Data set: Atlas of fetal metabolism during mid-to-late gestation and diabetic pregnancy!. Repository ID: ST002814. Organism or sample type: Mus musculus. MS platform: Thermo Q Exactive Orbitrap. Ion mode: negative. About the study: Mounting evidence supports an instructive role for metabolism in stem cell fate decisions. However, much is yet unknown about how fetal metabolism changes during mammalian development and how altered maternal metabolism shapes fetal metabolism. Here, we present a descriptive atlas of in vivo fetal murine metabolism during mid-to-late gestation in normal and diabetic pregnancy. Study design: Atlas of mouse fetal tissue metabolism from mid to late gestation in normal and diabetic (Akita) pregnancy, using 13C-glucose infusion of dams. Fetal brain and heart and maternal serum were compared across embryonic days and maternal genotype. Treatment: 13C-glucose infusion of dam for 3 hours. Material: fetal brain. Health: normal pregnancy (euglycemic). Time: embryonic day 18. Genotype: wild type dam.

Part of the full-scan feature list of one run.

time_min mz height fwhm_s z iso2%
4.33 182.976 3.0e4 19 - -
4.33 301.138 2.9e4 70 - -
4.33 197.004 2.8e4 22 - -
4.33 160.023 2.3e4 32 - -
4.33 260.127 2.2e4 67 - -
4.33 434.073 2.1e4 28 - -
4.33 191.069 1.9e4 16 - -
4.33 228.203 1.9e4 32 - -
4.33 157.060 1.7e4 157 - -
4.38 288.984 1.3e5 35 - -
4.38 435.086 1.3e5 32 1 -
4.38 192.065 6.3e4 35 - -
4.38 346.116 5.4e4 35 - -
4.38 270.974 5.2e4 38 - -
4.38 298.022 4.6e4 26 - -
4.38 281.034 4.5e4 35 - -
4.38 99.007 3.9e4 13 - -
4.38 174.075 3.7e4 60 - -
4.38 339.048 3.3e4 13 - -
4.38 110.023 2.6e4 260 - -
4.38 166.059 2.3e4 60 - -
4.38 362.118 2.2e4 19 - -
4.38 169.121 2.0e4 44 - -
4.38 117.035 1.7e4 48 - -
4.44 374.154 1.4e5 19 1 -
4.44 451.144 9.1e4 13 - -
4.44 130.080 8.1e4 13 - -
4.44 398.085 5.3e4 16 - -
4.44 461.149 3.5e4 13 - -
4.44 130.075 3.4e4 22 - -
4.44 130.077 3.3e4 35 - -
4.44 304.050 3.1e4 16 - -
4.44 130.095 3.0e4 32 - -
4.44 343.061 2.8e4 41 - -
4.44 142.085 2.6e4 45 - -
4.44 130.093 2.5e4 35 - -
4.44 152.021 2.3e4 19 - -
4.44 235.037 2.2e4 19 - -
4.44 236.058 2.0e4 25 - -
4.44 217.050 1.8e4 16 - -
4.44 211.107 1.8e4 54 - -
4.44 182.981 1.7e4 13 - -
4.44 159.028 1.6e4 26 - -
4.44 136.026 1.6e4 22 - -
4.49 372.102 2.3e5 19 1 -
4.49 169.016 1.7e5 29 - -
4.49 196.071 5.6e4 35 - -
4.49 231.097 4.4e4 35 - -
4.49 324.164 3.6e4 19 - -
4.49 159.075 3.1e4 25 - -
4.49 418.163 2.6e4 22 - -
4.49 151.981 2.6e4 25 - -
4.49 361.148 2.2e4 139 - -
4.49 229.057 1.9e4 22 - -
4.49 173.080 1.6e4 69 - -
4.49 197.020 1.5e4 23 - -
4.54 322.112 1.4e5 32 1 -
4.54 308.071 1.3e5 19 - -
4.54 130.090 8.5e4 35 - -
4.54 130.068 6.7e4 29 - -
4.54 301.998 5.3e4 38 - -
4.54 131.082 4.5e4 35 - -
4.54 130.125 3.6e4 23 - -
4.54 144.043 3.6e4 29 - -
4.54 150.015 3.5e4 32 - -
4.54 339.120 3.0e4 29 - -
4.54 184.986 2.9e4 136 - -
4.54 177.058 2.8e4 23 - -
4.54 264.072 2.8e4 23 - -
4.54 128.049 2.7e4 26 - -
4.54 183.029 2.2e4 29 - -
4.54 336.896 2.2e4 16 - -
4.54 173.982 1.9e4 22 - -
4.54 142.994 1.9e4 32 - -
4.54 253.029 1.9e4 35 - -
4.54 250.143 1.6e4 88 - -
4.54 107.048 1.3e4 16 - -
4.60 146.964 9.6e4 16 - -
4.60 130.089 7.1e4 32 - -
4.60 235.952 6.9e4 19 - -
4.60 280.076 6.0e4 19 - -
4.60 267.082 5.1e4 16 - -
4.60 348.089 4.4e4 29 - -
4.60 273.074 4.0e4 19 - -
4.60 179.065 3.3e4 32 - -
4.60 130.065 3.2e4 32 - -
4.60 130.098 3.2e4 35 - -
4.60 166.060 2.7e4 69 - -
4.60 160.123 2.3e4 26 - -
4.60 444.195 2.2e4 23 - -
4.60 128.038 1.7e4 13 - -
4.60 256.065 1.3e4 13 - -
4.65 160.096 1.4e5 35 - -
4.65 130.101 1.3e5 25 - -
4.65 202.106 1.1e5 38 - -
4.65 236.003 9.7e4 35 - -
4.65 130.080 9.4e4 35 - -
4.65 411.124 7.7e4 35 - -
4.65 270.100 6.0e4 29 - -
4.65 182.047 4.3e4 29 - -
4.65 386.118 4.1e4 35 - -
4.65 308.079 3.2e4 35 - -
4.65 447.206 2.5e4 38 - -
4.65 182.928 2.5e4 75 - -
4.65 132.092 1.9e4 32 - -
4.70 158.116 9.4e4 35 - -
4.70 264.107 7.9e4 32 - -
4.70 131.043 6.7e4 32 - -
4.70 250.066 3.0e4 22 - -
4.70 130.105 2.8e4 35 - -
4.70 185.091 2.8e4 63 - -
4.70 132.047 2.7e4 29 - -
4.70 204.113 2.4e4 22 - -
4.70 157.014 2.4e4 22 - -
4.70 220.117 2.1e4 23 - -
4.70 305.134 1.9e4 25 - -
4.70 300.118 1.8e4 19 - -
4.76 155.008 2.2e5 28 - -
4.76 253.048 1.5e5 31 - -
4.76 280.084 1.3e5 32 1 -
4.76 176.054 1.3e5 32 - -
4.76 392.110 1.3e5 16 - -
4.76 342.120 8.8e4 16 - -
4.76 189.086 7.0e4 28 - -
4.76 144.973 6.0e4 70 - -
4.76 156.011 5.5e4 28 - -
4.76 284.080 3.0e4 13 - -
4.76 233.019 2.8e4 16 - -
4.76 388.133 2.8e4 31 - -
4.76 215.102 2.6e4 25 - -
4.76 184.096 2.3e4 31 - -
4.76 266.114 2.3e4 23 - -
4.76 243.085 2.2e4 97 - -
4.76 394.126 2.0e4 13 - -
4.76 201.111 1.5e4 19 - -
4.81 188.034 1.1e5 19 - -
4.81 390.113 8.2e4 19 - -
4.81 148.022 6.3e4 19 - -
4.81 198.053 6.0e4 25 - -
4.81 244.030 5.4e4 16 - -
4.81 127.049 4.6e4 25 - -
4.81 337.085 4.1e4 25 - -
4.81 232.024 4.1e4 19 - -
4.81 359.129 2.9e4 19 - -
4.81 418.180 2.8e4 51 - -
4.81 265.121 2.7e4 13 - -
4.81 167.052 2.6e4 151 - -
4.81 296.071 2.3e4 16 - -
4.81 115.919 1.7e4 13 - -
4.81 246.108 1.6e4 19 - -
4.81 132.866 1.5e4 19 - -
4.81 169.060 1.4e4 13 - -
4.86 126.018 2.1e5 25 1 -
4.86 322.006 1.1e5 22 - -
4.86 319.074 6.7e4 16 - -
4.86 100.038 5.4e4 28 - -
4.86 168.026 3.6e4 25 - -
4.86 283.131 3.5e4 22 - -
4.86 149.041 3.4e4 12 - -
4.86 242.101 3.3e4 157 - -
4.86 147.041 2.4e4 16 - -
4.86 325.112 2.4e4 28 - -
4.86 231.022 2.4e4 13 - -
4.86 166.045 2.3e4 66 - -
4.86 384.150 2.3e4 22 - -
4.86 317.076 2.2e4 22 - -
4.86 322.058 2.2e4 16 - -
4.86 266.088 2.1e4 31 - -
4.86 82.028 2.0e4 28 - -
4.86 134.080 1.9e4 22 - -
4.86 84.044 1.8e4 19 - -
4.86 143.044 1.7e4 19 - -
4.86 339.084 1.6e4 16 - -
4.86 201.086 1.3e4 22 - -
4.92 74.023 1.3e5 28 - -
4.92 104.033 5.1e4 25 - -
4.92 182.011 3.3e4 25 - -
4.92 293.097 3.2e4 15 - -
4.92 182.946 3.1e4 64 - -
4.92 390.131 2.7e4 35 - -
4.92 234.096 2.4e4 22 - -
4.92 139.013 2.4e4 28 - -
4.92 478.157 1.8e4 25 - -
4.92 77.013 1.2e4 28 - -
4.92 95.023 1.1e4 19 - -
4.97 192.031 1.7e5 47 - -
4.97 210.042 8.0e4 31 - -
4.97 146.063 5.7e4 22 - -
4.97 320.009 5.1e4 22 - -
4.97 148.035 5.0e4 25 - -
4.97 148.060 4.9e4 25 - -
4.97 216.097 4.2e4 25 - -
4.97 404.165 4.1e4 40 - -
4.97 320.060 3.9e4 28 - -
4.97 406.195 3.7e4 15 - -
4.97 176.000 3.7e4 25 - -
4.97 209.022 3.7e4 22 - -
4.97 374.112 3.4e4 28 - -
4.97 140.984 3.3e4 88 - -
4.97 134.026 3.2e4 19 - -
4.97 126.903 3.2e4 15 - -
4.97 310.127 2.9e4 63 - -
4.97 357.131 2.7e4 25 - -
4.97 219.096 2.6e4 22 - -
4.97 367.115 2.4e4 47 - -
4.97 289.053 1.6e4 25 - -
4.97 169.085 1.6e4 98 - -
4.97 334.123 1.5e4 16 - -
4.97 256.092 1.5e4 41 - -
5.02 125.004 5.5e4 12 - -
5.02 203.111 5.1e4 22 - -
5.02 524.248 5.0e4 16 - -
5.02 436.149 3.5e4 28 - -
5.02 142.064 3.2e4 25 - -
5.02 377.045 2.6e4 19 - -
5.02 206.075 2.4e4 22 - -
5.02 372.115 2.3e4 16 - -
5.02 451.133 2.1e4 22 - -
5.02 168.039 2.1e4 25 - -
5.02 137.022 1.8e4 82 - -
5.02 114.934 1.7e4 44 - -
5.02 185.055 1.6e4 31 - -
5.02 287.063 1.6e4 16 - -
5.02 120.036 1.4e4 15 - -
5.02 268.069 1.1e4 34 - -
5.07 429.151 1.4e5 22 1 -
5.07 230.101 9.7e4 28 - -
5.07 336.077 7.5e4 22 - -
5.07 298.954 7.1e4 22 - -
5.07 407.169 6.7e4 22 - -
5.07 180.032 6.1e4 19 - -
5.07 122.974 5.9e4 82 - -
5.07 146.023 5.5e4 125 - -
5.07 265.055 5.4e4 34 - -
5.07 264.086 5.3e4 28 - -
5.07 116.049 4.6e4 31 - -
5.07 351.061 4.4e4 16 - -
5.07 299.006 4.3e4 22 - -
5.07 315.037 4.1e4 16 - -
5.07 241.036 3.9e4 34 - -
5.07 125.989 3.4e4 22 - -
5.07 204.078 3.4e4 22 - -
5.07 146.971 2.8e4 28 - -
5.07 329.064 2.6e4 13 - -
5.07 185.020 2.2e4 22 - -
5.07 640.238 2.1e4 19 - -
5.07 342.141 1.8e4 12 - -
5.12 155.044 2.3e5 25 - -
5.12 225.054 9.2e4 40 - -
5.12 338.071 8.3e4 19 - -
5.12 315.001 7.9e4 25 - -
5.12 203.048 4.4e4 28 - -
5.12 124.974 3.9e4 22 - -
5.12 203.071 3.3e4 25 - -
5.12 350.107 2.9e4 28 - -
5.12 403.109 2.6e4 16 - -
5.12 467.115 2.1e4 13 - -
5.12 167.033 2.0e4 13 - -
5.12 415.073 2.0e4 22 - -
5.12 94.991 1.9e4 63 - -
5.12 141.065 1.7e4 16 - -
5.12 230.984 1.3e4 37 - -
5.12 243.144 1.3e4 13 - -
5.18 136.038 2.1e5 28 1 8
5.18 425.107 9.0e4 22 - -
5.18 182.936 9.0e4 107 - -
5.18 389.083 6.7e4 19 - -
5.18 199.004 6.6e4 25 - -
5.18 259.128 6.4e4 34 - -
5.18 199.026 4.9e4 25 - -
5.18 337.078 4.2e4 16 - -
5.18 199.069 4.0e4 22 - -
5.18 347.015 3.5e4 19 - -
5.18 392.123 3.4e4 31 - -
5.18 325.033 3.4e4 16 - -
5.18 225.032 3.2e4 31 - -
5.18 380.986 3.0e4 25 - -
5.18 80.973 2.7e4 25 - -
5.18 340.128 2.6e4 19 - -
5.18 346.079 2.5e4 16 - -
5.18 457.153 2.4e4 25 - -
5.18 348.095 2.3e4 16 - -
5.18 186.964 1.2e4 16 - -
5.23 172.956 2.2e5 66 - -
5.23 410.123 1.6e5 25 - -
5.23 399.080 1.4e5 22 - -
5.23 373.000 1.4e5 28 - -
5.23 121.049 6.3e4 28 - -
5.23 303.009 6.1e4 25 - -
5.23 421.062 6.0e4 19 - -
5.23 154.049 5.0e4 31 - -
5.23 191.007 4.6e4 50 - -
5.23 293.112 4.1e4 25 - -
5.23 373.051 3.8e4 31 - -
5.23 154.945 3.1e4 72 - -
5.23 422.140 2.7e4 19 - -
5.23 173.956 2.6e4 47 - -
5.23 265.008 2.5e4 25 - -
5.23 129.012 2.3e4 19 - -
5.23 193.035 2.1e4 37 - -
5.23 447.088 1.8e4 13 - -
5.23 636.193 1.7e4 13 - -
5.23 174.953 1.5e4 34 - -
5.23 302.013 1.5e4 16 - -
5.28 221.018 1.5e5 28 - -
5.28 317.016 1.2e5 25 - -
5.28 182.990 8.2e4 247 - -
5.28 116.926 7.1e4 31 - -
5.28 143.914 5.2e4 19 - -
5.28 184.966 4.7e4 44 - -
5.28 420.125 3.1e4 25 - -
5.28 381.065 2.8e4 22 - -
5.28 187.059 2.5e4 285 - -
5.28 411.028 2.3e4 19 - -
5.28 155.106 1.5e4 72 - -
5.33 99.007 1.7e5 19 - -
5.33 372.968 1.7e5 60 1 7
5.33 191.048 1.1e5 15 - -
5.33 182.954 6.4e4 119 - -
5.33 129.033 6.2e4 47 - -
5.33 199.065 5.9e4 15 - -
5.33 390.078 4.9e4 31 - -
5.33 129.012 4.2e4 18 - -
5.33 199.043 3.5e4 25 - -
5.33 129.021 3.3e4 50 - -
5.33 391.030 3.1e4 22 - -
5.33 388.078 2.2e4 28 - -
5.33 261.010 2.1e4 22 - -
5.33 385.049 1.9e4 31 - -
5.33 295.994 1.8e4 37 - -
5.33 363.104 1.5e4 12 - -
5.38 159.028 1.6e5 31 - -
5.38 222.096 1.3e5 34 1 -
5.38 106.942 6.6e4 97 - -
5.38 103.918 5.1e4 41 - -
5.38 402.105 4.6e4 40 - -
5.38 371.972 4.5e4 60 - -
5.38 363.072 3.5e4 22 - -
5.38 414.122 3.4e4 25 - -
5.38 413.043 2.6e4 15 - -
5.38 359.073 2.6e4 34 - -
5.38 261.004 2.4e4 38 - -
5.38 221.058 1.7e4 37 - -
5.38 442.120 1.5e4 12 - -
5.38 275.000 1.5e4 22 - -
5.38 193.106 1.3e4 53 - -
5.38 219.075 1.3e4 18 - -
5.43 146.080 1.8e5 28 - -
5.43 171.064 1.4e5 34 1 -
5.43 191.011 6.9e4 47 - -
5.43 351.069 5.8e4 19 - -
5.43 213.000 5.4e4 37 - -
5.43 191.088 4.7e4 15 - -
5.43 183.028 3.7e4 19 - -
5.43 277.023 3.6e4 22 - -
5.43 433.191 3.5e4 34 - -
5.43 191.053 3.1e4 34 - -
5.43 369.058 3.1e4 25 - -
5.43 110.034 3.1e4 31 - -
5.43 190.946 2.8e4 25 - -
5.43 191.000 2.6e4 31 - -
5.43 116.076 2.6e4 28 - -
5.43 171.039 2.5e4 84 - -
5.43 166.046 2.3e4 69 - -
5.43 182.942 2.0e4 25 - -
5.43 109.039 1.7e4 31 - -
5.43 96.983 1.4e4 44 - -
5.48 443.104 1.2e5 19 - -
5.48 343.051 9.8e4 28 - -
5.48 191.045 9.6e4 19 - -
5.48 115.002 8.6e4 38 - -
5.48 191.027 8.0e4 50 - -
5.48 191.025 6.6e4 47 - -
5.48 187.095 4.5e4 28 - -
5.48 264.058 4.5e4 28 - -
5.48 129.022 4.5e4 50 - -
5.48 191.036 4.3e4 16 - -
5.48 125.034 4.1e4 28 - -
5.48 236.058 3.5e4 25 - -
5.48 191.029 3.4e4 34 - -
5.48 279.097 3.2e4 28 - -
5.48 182.973 2.9e4 119 - -
5.48 158.020 2.6e4 28 - -
5.48 81.044 2.3e4 25 - -
5.48 453.163 2.2e4 22 - -
5.48 217.014 2.0e4 41 - -
5.48 364.982 2.0e4 50 - -
5.48 182.946 1.9e4 22 - -
5.48 243.073 1.9e4 19 - -
5.48 129.028 1.8e4 12 - -
5.48 392.165 1.8e4 28 - -
5.48 223.026 1.8e4 28 - -
5.48 127.038 1.5e4 66 - -
5.48 206.065 1.5e4 12 - -
5.48 351.054 1.4e4 16 - -
5.48 157.060 1.3e4 34 - -
5.54 250.070 1.6e5 22 1 -
5.54 435.086 1.2e5 34 1 -
5.54 116.084 7.2e4 28 - -
5.54 116.057 6.6e4 22 - -
